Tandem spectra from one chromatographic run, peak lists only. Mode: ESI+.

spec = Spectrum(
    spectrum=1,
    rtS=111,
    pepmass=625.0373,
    mz_values=np.array([622.0286, 623.0320, 540.0067, 477.9895, 558.0170, 475.9936, 393.9712, 455.9868, 541.0117, 415.9742, 413.9762, 331.9534]),
    intensity_values=np.array([100, 20, 12, 4, 4, 3, 3, 2, 2, 2, 2, 1])
)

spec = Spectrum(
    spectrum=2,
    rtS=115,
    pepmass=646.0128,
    mz_values=np.array([644.0073, 337.1020]),
    intensity_values=np.array([100, 14])
)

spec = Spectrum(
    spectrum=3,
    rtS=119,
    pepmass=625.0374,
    mz_values=np.array([622.0286, 623.0313, 540.0065, 477.9883, 558.0178, 475.9948, 393.9704, 415.9721, 455.9891, 541.0087, 413.9764, 331.9538]),
    intensity_values=np.array([100, 19, 12, 5, 4, 3, 2, 2, 2, 2, 1, 1])
)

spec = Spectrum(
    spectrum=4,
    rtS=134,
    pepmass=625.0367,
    mz_values=np.array([622.0290, 623.0313, 540.0059, 477.9908, 558.0146, 393.9709, 475.9951, 455.9874, 415.9724, 331.9541, 541.0096, 413.9779, 351.9587]),
    intensity_values=np.array([100, 20, 12, 4, 3, 3, 2, 2, 2, 2, 1, 1, 1])
)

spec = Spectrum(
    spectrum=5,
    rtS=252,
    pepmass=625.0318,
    mz_values=np.array([622.0284, 623.0320, 540.0061, 477.9898, 558.0178, 475.9917, 455.9863, 393.9711, 413.9777, 415.9735, 541.0100, 331.9551]),
    intensity_values=np.array([100, 21, 12, 4, 4, 3, 2, 2, 2, 2, 2, 1])
)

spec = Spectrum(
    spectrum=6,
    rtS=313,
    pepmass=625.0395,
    mz_values=np.array([622.0287, 623.0313, 540.0062, 477.9898, 558.0168, 455.9882, 393.9716, 475.9944, 541.0090, 413.9762, 331.9539, 415.9723]),
    intensity_values=np.array([100, 20, 11, 4, 4, 2, 2, 2, 2, 2, 1, 1])
)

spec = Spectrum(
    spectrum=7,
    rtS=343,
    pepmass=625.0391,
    mz_values=np.array([622.0286, 623.0316, 540.0056, 477.9897, 558.0160, 475.9933, 393.9709, 455.9853, 541.0074, 415.9734, 413.9788]),
    intensity_values=np.array([100, 19, 11, 5, 4, 3, 2, 2, 2, 2, 1])
)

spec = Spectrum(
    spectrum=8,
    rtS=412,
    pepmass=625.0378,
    mz_values=np.array([622.0287, 623.0308, 540.0059, 477.9893, 558.0164, 475.9945, 393.9697, 455.9866, 413.9770, 625.0330, 541.0084, 331.9531, 415.9714, 289.9435]),
    intensity_values=np.array([100, 18, 13, 5, 3, 3, 3, 3, 2, 2, 2, 2, 2, 1])
)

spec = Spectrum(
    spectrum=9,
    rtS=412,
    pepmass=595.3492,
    mz_values=np.array([595.3483, 133.0834, 552.3176]),
    intensity_values=np.array([100, 5, 5])
)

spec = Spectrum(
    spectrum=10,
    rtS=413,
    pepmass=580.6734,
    mz_values=np.array([580.6704, 579.0033, 133.0853, 578.6650, 578.8661, 578.3668, 407.2029, 89.0581, 277.0960, 271.1540]),
    intensity_values=np.array([100, 8, 7, 7, 5, 5, 3, 3, 3, 3])
)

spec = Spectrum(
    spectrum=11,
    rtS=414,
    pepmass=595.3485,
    mz_values=np.array([595.3473, 593.3381, 593.6767]),
    intensity_values=np.array([100, 21, 6])
)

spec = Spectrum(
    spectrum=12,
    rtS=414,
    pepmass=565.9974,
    mz_values=np.array([565.9960, 563.9938, 564.3156, 233.0705, 451.2294, 133.0863, 177.1113]),
    intensity_values=np.array([100, 10, 7, 5, 5, 4, 4])
)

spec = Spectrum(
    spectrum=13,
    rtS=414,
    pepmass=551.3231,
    mz_values=np.array([551.3226, 549.6578, 549.3149, 89.0611, 247.2133, 291.2314]),
    intensity_values=np.array([100, 18, 17, 6, 5, 5])
)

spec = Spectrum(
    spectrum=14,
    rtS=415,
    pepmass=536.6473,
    mz_values=np.array([536.6465, 534.3377, 534.9728, 534.8319, 534.6259, 177.1135, 262.9192, 471.2409, 121.0639]),
    intensity_values=np.array([100, 20, 17, 15, 13, 9, 6, 6, 6])
)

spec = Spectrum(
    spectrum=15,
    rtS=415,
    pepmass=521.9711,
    mz_values=np.array([521.9691, 520.3044, 519.9637, 277.0910, 102.0673, 519.3855, 133.0843]),
    intensity_values=np.array([100, 22, 18, 7, 7, 6, 6])
)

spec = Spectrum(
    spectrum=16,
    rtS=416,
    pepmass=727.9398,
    mz_values=np.array([727.9369, 89.0608, 247.2098, 133.0837, 724.4240, 684.3942]),
    intensity_values=np.array([100, 2, 2, 2, 2, 1])
)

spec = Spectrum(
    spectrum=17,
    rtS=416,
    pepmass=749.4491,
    mz_values=np.array([749.4482, 247.2079, 133.0853, 146.0937, 144.0779, 746.9357, 684.4121, 175.0987, 747.4669, 291.2319]),
    intensity_values=np.array([100, 2, 2, 1, 1, 1, 1, 1, 1, 1])
)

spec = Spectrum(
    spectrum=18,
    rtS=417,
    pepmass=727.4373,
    mz_values=np.array([727.4354, 133.0853, 89.0605, 291.2273, 177.1244, 121.0660]),
    intensity_values=np.array([100, 2, 2, 1, 1, 1])
)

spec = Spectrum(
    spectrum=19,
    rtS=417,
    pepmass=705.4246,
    mz_values=np.array([705.4227, 133.0866, 702.9193, 702.4158, 365.1327, 703.9094, 662.3618, 177.1108]),
    intensity_values=np.array([100, 3, 1, 1, 1, 1, 1, 1])
)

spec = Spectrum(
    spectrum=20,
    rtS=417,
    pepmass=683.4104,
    mz_values=np.array([683.4082, 89.0605, 640.3495, 175.0980, 133.0860, 640.8487, 247.2052, 680.3902, 680.9183, 166.0911, 551.8103, 291.2171, 681.8527]),
    intensity_values=np.array([100, 2, 2, 1, 1, 1, 1, 1, 1, 1, 1, 1, 1])
)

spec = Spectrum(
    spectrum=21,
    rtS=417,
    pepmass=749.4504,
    mz_values=np.array([749.4469, 89.0613, 121.0662]),
    intensity_values=np.array([100, 3, 3])
)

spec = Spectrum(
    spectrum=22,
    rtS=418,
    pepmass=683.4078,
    mz_values=np.array([683.4092, 365.1364, 681.3961, 177.1129, 214.1244]),
    intensity_values=np.array([100, 1, 1, 1, 1])
)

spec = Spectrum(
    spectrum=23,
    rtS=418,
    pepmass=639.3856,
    mz_values=np.array([639.3820, 365.1317, 636.3832, 291.2316, 133.0869, 596.3281, 636.8770, 89.0596, 637.3764, 451.2328, 608.3339]),
    intensity_values=np.array([100, 3, 2, 1, 1, 1, 1, 1, 1, 1, 1])
)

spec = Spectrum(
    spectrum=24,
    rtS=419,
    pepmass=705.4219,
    mz_values=np.array([705.4234]),
    intensity_values=np.array([100])
)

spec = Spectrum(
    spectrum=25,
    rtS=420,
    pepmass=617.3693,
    mz_values=np.array([540.0073, 617.3692, 477.9884, 393.9718, 558.0176, 455.9863, 413.9786, 475.9960, 331.9530, 351.9600, 415.9720, 289.9424, 269.9365, 290.9260]),
    intensity_values=np.array([100, 100, 50, 36, 32, 18, 16, 16, 14, 11, 11, 10, 7, 7])
)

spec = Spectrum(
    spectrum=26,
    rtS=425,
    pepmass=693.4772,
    mz_values=np.array([693.4753]),
    intensity_values=np.array([100])
)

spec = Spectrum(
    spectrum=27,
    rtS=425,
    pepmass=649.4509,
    mz_values=np.array([649.4512, 337.1071]),
    intensity_values=np.array([100, 8])
)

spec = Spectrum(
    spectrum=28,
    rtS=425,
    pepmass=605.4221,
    mz_values=np.array([605.4241, 605.2452]),
    intensity_values=np.array([100, 3])
)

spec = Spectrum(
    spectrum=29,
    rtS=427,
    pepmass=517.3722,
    mz_values=np.array([517.3715]),
    intensity_values=np.array([100])
)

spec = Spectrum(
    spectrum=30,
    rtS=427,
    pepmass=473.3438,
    mz_values=np.array([473.3450]),
    intensity_values=np.array([100])
)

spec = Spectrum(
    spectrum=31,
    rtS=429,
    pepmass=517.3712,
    mz_values=np.array([517.3712, 517.3195]),
    intensity_values=np.array([100, 6])
)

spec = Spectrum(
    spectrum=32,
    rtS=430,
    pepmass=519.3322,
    mz_values=np.array([519.3298, 517.3685, 516.8192]),
    intensity_values=np.array([100, 61, 5])
)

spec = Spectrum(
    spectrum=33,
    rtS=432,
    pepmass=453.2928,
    mz_values=np.array([453.2914, 453.7916]),
    intensity_values=np.array([100, 39])
)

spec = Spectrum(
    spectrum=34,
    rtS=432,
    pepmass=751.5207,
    mz_values=np.array([751.5195, 751.2426]),
    intensity_values=np.array([100, 1])
)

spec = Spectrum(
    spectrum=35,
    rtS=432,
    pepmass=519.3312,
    mz_values=np.array([519.3325, 517.3724, 516.3281, 385.1808]),
    intensity_values=np.array([100, 10, 6, 5])
)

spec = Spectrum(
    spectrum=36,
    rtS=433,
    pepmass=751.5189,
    mz_values=np.array([751.5187, 337.1089]),
    intensity_values=np.array([100, 1])
)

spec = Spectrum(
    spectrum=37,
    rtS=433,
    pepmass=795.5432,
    mz_values=np.array([795.5447, 795.2922]),
    intensity_values=np.array([100, 1])
)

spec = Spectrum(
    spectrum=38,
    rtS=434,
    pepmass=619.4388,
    mz_values=np.array([540.0063, 619.4397, 477.9884, 558.0179, 475.9945, 393.9700, 455.9877, 413.9772, 415.9734, 331.9540, 351.9597, 541.0052, 457.9825, 289.9432]),
    intensity_values=np.array([100, 96, 38, 27, 22, 20, 19, 11, 11, 11, 7, 7, 6, 5])
)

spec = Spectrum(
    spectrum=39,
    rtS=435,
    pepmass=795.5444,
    mz_values=np.array([795.5457]),
    intensity_values=np.array([100])
)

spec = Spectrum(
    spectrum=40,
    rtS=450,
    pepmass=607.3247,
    mz_values=np.array([607.3254, 605.3078]),
    intensity_values=np.array([100, 9])
)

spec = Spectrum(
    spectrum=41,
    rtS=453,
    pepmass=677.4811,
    mz_values=np.array([677.4807, 365.1292]),
    intensity_values=np.array([100, 5])
)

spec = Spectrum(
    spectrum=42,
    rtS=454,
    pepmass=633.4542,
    mz_values=np.array([633.4573, 633.3672]),
    intensity_values=np.array([100, 4])
)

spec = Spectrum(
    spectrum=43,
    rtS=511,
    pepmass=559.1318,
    mz_values=np.array([559.1313, 559.4211]),
    intensity_values=np.array([100, 2])
)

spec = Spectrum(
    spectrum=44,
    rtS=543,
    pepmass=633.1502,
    mz_values=np.array([633.1494, 357.0663, 223.0637, 356.0663, 355.0670]),
    intensity_values=np.array([100, 3, 2, 2, 1])
)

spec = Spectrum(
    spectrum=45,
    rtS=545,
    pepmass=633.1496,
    mz_values=np.array([633.1496, 357.0690, 355.0683, 356.0793, 344.0159, 225.0629, 361.0308, 268.9993]),
    intensity_values=np.array([100, 2, 2, 2, 1, 1, 1, 1])
)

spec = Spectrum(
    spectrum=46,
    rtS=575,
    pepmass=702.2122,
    mz_values=np.array([355.0711, 223.0641, 281.0536, 356.0719, 359.0276, 266.9992, 429.0860, 341.0195, 357.0689, 371.1023, 149.0441, 299.0578, 430.0879, 297.0797]),
    intensity_values=np.array([100, 42, 40, 27, 26, 22, 21, 19, 18, 15, 15, 15, 14, 12])
)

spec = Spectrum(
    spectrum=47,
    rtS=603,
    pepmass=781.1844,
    mz_values=np.array([781.1887, 357.0733, 355.0712, 356.0662, 299.0742, 281.0488, 342.0216, 359.0289, 223.0620, 431.0925, 297.0836, 374.0979, 341.0148, 267.0020]),
    intensity_values=np.array([100, 5, 5, 3, 3, 2, 2, 2, 2, 2, 2, 2, 1, 1])
)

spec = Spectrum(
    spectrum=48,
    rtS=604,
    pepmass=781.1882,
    mz_values=np.array([781.1881, 357.0728, 356.0703, 355.0728, 299.0580, 223.0638, 267.0031, 281.0500, 343.0154, 371.0956, 359.0314, 431.0909, 341.0245, 373.0910]),
    intensity_values=np.array([100, 4, 3, 2, 2, 2, 2, 2, 2, 2, 2, 1, 1, 1])
)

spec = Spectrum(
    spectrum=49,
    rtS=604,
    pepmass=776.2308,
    mz_values=np.array([355.0708, 281.0519, 223.0631, 299.0641, 341.0192, 356.0664, 371.1032, 297.0834, 429.0848, 357.0704, 359.0278, 73.0481, 224.0630, 266.9993]),
    intensity_values=np.array([100, 51, 49, 40, 38, 38, 34, 23, 22, 18, 18, 17, 17, 17])
)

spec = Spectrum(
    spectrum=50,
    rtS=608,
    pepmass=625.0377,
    mz_values=np.array([622.0289, 623.0325, 540.0070, 477.9906, 558.0168, 475.9940, 393.9706, 455.9884, 413.9787, 331.9550, 541.0103, 415.9688]),
    intensity_values=np.array([100, 20, 11, 5, 4, 3, 2, 2, 2, 2, 2, 1])
)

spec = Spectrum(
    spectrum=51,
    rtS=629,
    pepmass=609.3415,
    mz_values=np.array([609.3403, 607.3228, 355.0697, 223.0623, 117.9584, 420.2252, 266.9944]),
    intensity_values=np.array([100, 42, 14, 4, 4, 4, 4])
)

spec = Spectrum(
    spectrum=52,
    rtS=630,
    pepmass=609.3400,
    mz_values=np.array([609.3414, 607.3262, 355.0711, 223.0644]),
    intensity_values=np.array([100, 36, 12, 4])
)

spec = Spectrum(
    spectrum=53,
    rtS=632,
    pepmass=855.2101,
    mz_values=np.array([855.2042, 355.0715, 356.0680, 357.0665, 358.0666, 372.0996, 299.0609, 281.0479, 431.0840, 373.0979, 371.1021, 359.0309, 429.0899, 297.0827]),
    intensity_values=np.array([100, 22, 19, 19, 13, 9, 9, 8, 8, 8, 8, 6, 5, 5])
)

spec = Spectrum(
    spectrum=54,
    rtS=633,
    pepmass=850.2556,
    mz_values=np.array([355.0698, 371.1014, 429.0893, 356.0705, 223.0625, 341.0173, 299.0628, 359.0283, 357.0672, 281.0505, 267.0003, 372.1044, 285.0101, 445.1168]),
    intensity_values=np.array([100, 41, 31, 28, 25, 21, 21, 21, 19, 18, 12, 11, 11, 8])
)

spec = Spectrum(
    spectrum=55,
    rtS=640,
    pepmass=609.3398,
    mz_values=np.array([609.3395, 607.3243, 355.0726, 551.3309, 607.2623, 118.9664]),
    intensity_values=np.array([100, 43, 7, 6, 6, 5])
)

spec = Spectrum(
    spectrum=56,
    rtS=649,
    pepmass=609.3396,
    mz_values=np.array([609.3392, 607.3284, 223.0667, 117.9582, 558.0168, 221.0826]),
    intensity_values=np.array([100, 28, 8, 5, 4, 4])
)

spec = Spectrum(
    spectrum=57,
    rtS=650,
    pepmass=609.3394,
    mz_values=np.array([609.3375, 607.3244, 355.0707, 117.9605, 285.0135]),
    intensity_values=np.array([100, 34, 11, 9, 5])
)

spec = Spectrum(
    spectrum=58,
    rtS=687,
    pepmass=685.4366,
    mz_values=np.array([685.4361]),
    intensity_values=np.array([100])
)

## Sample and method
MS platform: maXis
Run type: blank
Method: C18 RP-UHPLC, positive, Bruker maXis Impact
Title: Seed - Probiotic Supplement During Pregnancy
